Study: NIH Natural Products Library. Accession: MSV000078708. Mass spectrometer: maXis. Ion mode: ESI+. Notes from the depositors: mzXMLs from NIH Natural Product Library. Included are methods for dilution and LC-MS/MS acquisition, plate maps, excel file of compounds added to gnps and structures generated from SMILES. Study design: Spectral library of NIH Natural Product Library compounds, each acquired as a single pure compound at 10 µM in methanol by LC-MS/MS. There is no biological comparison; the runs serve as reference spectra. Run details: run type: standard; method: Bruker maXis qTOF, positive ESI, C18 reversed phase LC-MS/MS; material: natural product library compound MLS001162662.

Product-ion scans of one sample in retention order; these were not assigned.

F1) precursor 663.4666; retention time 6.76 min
663.464,1000 592.386,100 388.821,87 567.583,85 122.061,83 308.260,83 661.410,83 360.178,82 242.921,80 369.392,80 582.545,80 297.162,74 415.200,74 487.828,74 627.454,74 311.255,72 535.272,72 246.883,70

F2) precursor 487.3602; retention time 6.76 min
487.360,1000 266.705,172 286.042,151 306.178,151 227.157,148 343.126,141 244.820,137 175.024,127 233.737,127 393.383,127 401.170,127 226.953,123 305.165,123 383.143,123 271.177,109 365.147,106 451.351,102 419.155,99

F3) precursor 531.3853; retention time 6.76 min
531.389,1000 186.856,444 508.928,380 528.652,345 501.507,287 373.223,281 230.124,275 487.336,275 343.266,263 529.307,263 306.983,257 342.267,257 357.136,251 235.166,246 529.421,240 388.178,234 200.972,228 470.260,228

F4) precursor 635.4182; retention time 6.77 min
635.421,1000 379.207,419 235.014,403 293.912,403 283.262,364 314.943,364 618.146,364 107.963,357 158.973,349 409.179,349 129.052,341 311.129,341 632.600,333 579.398,302 328.995,295 160.097,279 229.068,279 343.908,271

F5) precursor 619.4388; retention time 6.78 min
619.437,1000 513.500,74 129.992,69 160.942,68 463.273,63 265.076,61 532.016,56 297.104,55 390.412,52 313.059,50 430.675,50 543.690,47 604.422,47 259.086,46 346.845,46 403.786,46 422.511,46 616.559,46

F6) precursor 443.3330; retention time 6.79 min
443.337,1000 344.661,257 371.234,235 357.151,224 311.283,190 391.053,190 109.099,184 440.382,184 363.441,179 376.916,173 369.181,134 439.264,112 373.158,95 386.176,73

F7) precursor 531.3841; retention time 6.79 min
531.385,1000 108.085,108 385.176,101 441.394,97 233.892,94 311.301,94 528.291,94 173.081,92 467.257,85 277.125,83 253.095,81 256.230,81 387.174,76 320.139,74 359.147,74 349.173,70 206.017,67 147.011,65

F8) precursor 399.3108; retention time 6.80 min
399.308,1000 311.296,497 283.292,294 172.814,270 229.976,258 183.899,227 287.123,227 312.278,227 316.081,196 171.060,190 313.200,190 273.156,184 310.094,184 382.127,178 284.271,172 317.197,172 156.138,147 355.817,135

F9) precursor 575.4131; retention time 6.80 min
575.411,1000 303.991,43 573.287,36 259.099,34 532.843,33 243.064,32 401.242,30 329.198,30 203.046,29 425.265,29 513.361,28 572.344,28 515.040,28 215.141,27 341.039,27 454.936,27 573.845,27 235.298,26

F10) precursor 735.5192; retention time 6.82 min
735.519,1000 586.993,146 385.032,139 686.291,128 184.883,126 457.146,113 688.519,113 434.941,108 155.820,103 176.079,103 377.249,96 732.425,91 308.890,86 443.320,86 532.788,81 731.009,81 724.924,78 371.166,76

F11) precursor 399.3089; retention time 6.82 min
172.004,1000 221.970,962 107.967,924 274.316,924 189.173,906 245.041,736 137.141,717 187.033,641 313.200,641 193.022,622 353.044,622 282.040,585 324.107,585 312.299,566 349.325,566 379.172,566 382.178,566 169.017,547

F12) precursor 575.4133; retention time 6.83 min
575.415,1000 117.960,116 389.253,91 563.290,84 401.194,80 570.731,77 573.340,77 386.806,75 491.246,75 545.826,73 543.374,70 413.190,68 572.382,66 487.367,61 362.205,59 567.497,59 570.312,59 401.222,57

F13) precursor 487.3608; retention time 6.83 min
487.360,1000 485.110,180 163.072,123 383.160,123 415.780,110 399.160,91 423.138,91 266.029,81 311.298,81 402.160,81 159.903,76 294.140,76 363.134,76 344.218,74 437.193,74 346.226,72 402.243,72 319.196,70

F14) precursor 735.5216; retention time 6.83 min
735.523,1000 385.169,127 117.009,118 373.043,106 187.103,90 433.025,80 477.335,80 128.955,76 266.906,76 541.150,76 671.434,76 243.955,73 340.987,71 573.850,71 311.108,69 360.873,67 428.695,65 247.158,63

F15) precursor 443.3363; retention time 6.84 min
443.337,1000 220.942,175 283.825,140 137.094,124 401.162,124 224.128,121 295.200,121 323.259,114 317.686,111 440.224,108 385.160,105 441.310,105 222.976,102 437.181,102 143.004,92 287.832,89 326.279,86 341.230,83

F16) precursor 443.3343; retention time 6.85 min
443.333,1000 386.180,199 282.097,193 286.742,179 244.160,169 435.189,152 308.148,149 130.172,145 257.860,145 256.070,139 365.139,135 311.097,128 423.191,125 247.089,122 399.338,115 417.079,108 397.194,105 422.168,98

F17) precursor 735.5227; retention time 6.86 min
735.520,1000 385.189,219 390.176,125 444.133,122 699.456,117 575.853,114 473.312,111 311.066,105 597.322,105 203.034,100 274.190,94 454.944,94 183.007,91 463.140,91 133.982,88 226.952,88 373.908,88 364.895,85

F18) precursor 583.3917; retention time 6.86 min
583.391,1000 581.351,121 240.918,107 410.226,107 365.101,89 380.394,89 226.159,87 219.064,85 162.060,83 181.087,83 562.360,81 175.124,79 257.167,79 158.963,77 306.993,75 330.245,73 226.952,71 275.002,69

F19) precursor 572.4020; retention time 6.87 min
117.090,1000 569.443,961 157.119,941 132.075,902 175.994,882 377.221,882 570.859,823 139.816,804 321.250,804 545.356,804 502.809,725 233.168,686 506.350,667 513.320,667 268.809,647 275.124,647 387.241,627 570.361,627

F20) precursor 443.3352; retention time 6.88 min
443.333,1000 315.162,42 251.107,39 419.979,37 205.892,33 211.111,32 395.221,32 183.832,30 311.290,30 428.497,30 149.021,28 301.156,27 325.255,27 341.226,27 321.140,26 438.122,22 441.699,18 436.128,17

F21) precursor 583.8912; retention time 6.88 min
583.894,1000 563.347,144 581.441,118 497.263,106 577.780,106 233.111,104 243.936,102 544.140,97 211.206,92 298.038,92 318.116,92 331.197,92 128.951,90 581.334,90 582.027,90 496.101,87 582.374,87 158.961,85

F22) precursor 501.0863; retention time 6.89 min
415.179,1000 244.163,475 392.886,441 195.124,424 493.264,407 149.021,398 379.164,381 397.198,365 397.170,339 417.177,331 498.178,322 401.166,313 429.289,297 443.156,288 313.183,280 371.169,280 277.012,271 323.212,263

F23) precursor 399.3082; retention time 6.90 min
399.306,1000 146.021,182 287.255,182 167.072,178 120.855,156 219.067,156 257.854,134 311.308,126 343.118,126 283.270,119 312.299,115 397.257,115 184.978,112 300.034,100 121.100,93 175.142,93 186.997,89 297.299,86

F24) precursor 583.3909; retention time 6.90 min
583.390,1000 581.364,164 282.277,154 422.041,151 167.077,146 379.986,138 452.108,133 421.244,130 200.955,122 372.255,117 203.974,114 175.960,109 195.029,109 287.144,103 387.237,103 193.157,101 225.014,88 330.101,88

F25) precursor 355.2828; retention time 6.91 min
253.142,1000 101.040,875 203.051,715 257.100,661 353.339,625 252.911,571 136.996,554 184.002,518 312.278,447

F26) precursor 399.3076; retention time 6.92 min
399.307,1000 200.994,129 379.315,112 250.136,104 358.238,104 369.300,99 276.870,97 386.802,97 128.957,92 257.049,89 382.310,89 213.113,82 282.087,79 300.972,67 275.144,65 283.265,57 225.115,55 395.197,50

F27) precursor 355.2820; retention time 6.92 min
355.283,1000 97.047,533 325.334,495 267.173,467 283.164,400 323.140,305 242.047,295 353.358,257 287.122,48

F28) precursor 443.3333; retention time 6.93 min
128.955,1000 149.026,724 139.035,672 272.262,655 425.454,638 129.983,603 331.139,569 346.355,483 262.038,448 434.513,207 358.197,155

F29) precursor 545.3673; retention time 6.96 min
545.367,1000 543.337,310 135.084,293 259.923,250 542.975,250 302.161,239 439.251,239 298.131,228 543.407,228 541.826,223 360.880,217 417.234,207 284.110,190 542.535,190 475.259,185 541.997,179 365.972,174 459.336,168

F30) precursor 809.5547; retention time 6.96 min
809.557,1000 807.551,218 206.031,111 336.941,107 615.057,100 385.184,96 728.342,96 175.145,92 250.896,92 426.230,92 372.989,90 184.980,88 636.405,86 807.772,86 389.251,82 457.231,82 273.199,79 233.117,77
